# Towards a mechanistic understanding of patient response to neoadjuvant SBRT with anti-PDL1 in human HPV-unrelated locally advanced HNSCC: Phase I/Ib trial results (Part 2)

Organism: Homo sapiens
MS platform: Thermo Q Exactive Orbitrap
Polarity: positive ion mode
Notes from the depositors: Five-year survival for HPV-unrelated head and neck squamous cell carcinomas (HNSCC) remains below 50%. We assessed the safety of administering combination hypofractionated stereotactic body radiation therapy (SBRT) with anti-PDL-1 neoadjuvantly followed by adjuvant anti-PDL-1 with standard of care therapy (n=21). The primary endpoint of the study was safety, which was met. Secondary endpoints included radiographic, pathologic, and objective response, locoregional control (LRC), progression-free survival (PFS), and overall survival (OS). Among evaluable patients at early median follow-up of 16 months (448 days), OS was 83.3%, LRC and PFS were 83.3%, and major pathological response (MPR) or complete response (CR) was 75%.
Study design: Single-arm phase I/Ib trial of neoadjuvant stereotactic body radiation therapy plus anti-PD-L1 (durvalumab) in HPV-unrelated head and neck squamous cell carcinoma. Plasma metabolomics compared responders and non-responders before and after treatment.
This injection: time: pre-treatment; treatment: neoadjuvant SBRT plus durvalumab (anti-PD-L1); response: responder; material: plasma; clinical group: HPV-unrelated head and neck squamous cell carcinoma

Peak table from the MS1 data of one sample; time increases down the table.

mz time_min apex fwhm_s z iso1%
157.994 4.33 1.2e5 2 - -
96.044 4.33 5.5e4 3 - -
132.048 4.33 3.9e4 9 - -
191.978 4.33 3.3e4 2 - -
102.536 4.34 5.8e4 3 - -
202.996 4.34 4.3e4 24 - -
116.082 4.34 3.5e4 6 - -
153.033 4.34 2.7e4 3 - -
112.520 4.35 2.7e5 8 - -
114.066 4.35 3.5e4 3 - -
237.954 4.36 1.2e5 28 - -
204.989 4.36 4.9e4 12 - -
232.154 4.36 3.9e4 18 - -
292.913 4.36 3.3e4 6 - -
290.912 4.36 3.3e4 6 - -
238.952 4.37 3.8e4 2 - -
185.007 4.37 2.9e4 4 - -
112.956 4.37 2.9e4 2 - -
127.073 4.37 4.0e4 17 - -
105.520 4.37 3.4e4 6 - -
132.102 4.37 3.2e4 2 - -
311.895 4.37 3.0e4 2 - -
181.033 4.37 2.8e4 4 - -
298.859 4.38 3.5e4 3 - -
107.019 4.38 3.5e4 4 - -
193.930 4.38 3.4e4 8 - -
632.806 4.38 2.9e4 3 - -
110.522 4.40 4.0e5 3 - -
252.943 4.40 2.8e4 4 - -
179.991 4.40 2.5e4 5 - -
129.979 4.41 4.1e4 34 - -
123.117 4.41 3.5e4 2 - -
369.351 4.41 3.2e4 4 - -
173.081 4.41 3.0e4 2 - -
187.959 4.41 2.9e4 5 - -
79.997 4.41 3.1e4 4 - -
208.191 4.43 2.8e4 4 - -
103.095 4.43 2.7e4 2 - -
132.035 4.44 7.0e4 5 - -
202.974 4.44 3.9e4 21 - -
192.967 4.44 3.2e4 3 - -
127.087 4.44 2.9e4 3 - -
632.806 4.44 2.6e4 2 - -
293.910 4.45 3.3e4 12 - -
128.071 4.46 2.6e4 2 - -
112.520 4.47 1.8e5 2 - -
351.012 4.47 3.2e4 13 - -
208.039 4.47 2.7e4 2 - -
124.039 4.47 2.7e4 4 - -
225.986 4.47 2.6e4 2 - -
135.927 4.47 3.2e4 2 - -
114.066 4.47 3.0e4 5 - -
116.082 4.48 3.2e4 3 - -
138.055 4.48 2.7e4 4 - -
173.956 4.48 2.3e4 2 - -
200.012 4.49 2.8e4 4 - -
125.060 4.49 2.5e4 3 - -
233.138 4.50 2.5e4 4 - -
181.122 4.52 2.7e4 4 - -
240.987 4.52 3.0e4 8 - -
187.981 4.53 2.9e4 9 - -
194.117 4.53 2.7e4 2 - -
128.071 4.53 3.3e4 8 - -
148.933 4.53 2.5e4 3 - -
241.998 4.54 2.9e4 8 - -
109.022 4.55 1.2e5 3 - -
187.931 4.55 3.6e4 7 - -
294.883 4.56 4.2e4 25 - -
115.095 4.56 3.5e4 24 - -
151.075 4.56 3.5e4 12 - -
147.076 4.56 3.3e4 27 - -
185.154 4.56 3.2e4 5 - -
192.968 4.56 3.2e4 3 - -
172.985 4.56 3.2e4 8 - -
83.085 4.56 3.1e4 21 - -
310.897 4.56 3.1e4 4 - -
234.133 4.56 2.9e4 10 - -
181.033 4.56 2.5e4 4 - -
99.014 4.57 1.3e5 5 - -
79.997 4.58 3.3e4 8 - -
195.962 4.58 2.9e4 9 - -
317.899 4.58 2.8e4 4 - -
137.923 4.58 2.4e4 4 - -
136.022 4.58 2.3e4 3 - -
173.117 4.58 2.3e4 4 - -
109.022 4.59 1.2e5 3 - -
88.004 4.59 4.1e4 32 - -
163.970 4.59 3.2e4 2 - -
305.919 4.59 3.0e4 2 - -
166.004 4.59 3.0e4 5 - -
200.991 4.60 3.0e4 10 - -
150.014 4.60 2.7e4 3 - -
112.076 4.61 2.9e4 3 - -
193.999 4.62 2.5e4 4 - -
142.086 4.62 2.4e4 5 - -
135.080 4.62 3.2e4 22 - -
195.138 4.62 2.8e4 8 - -
136.062 4.62 2.6e4 2 - -
117.935 4.62 2.4e4 3 - -
103.095 4.64 3.3e4 6 - -
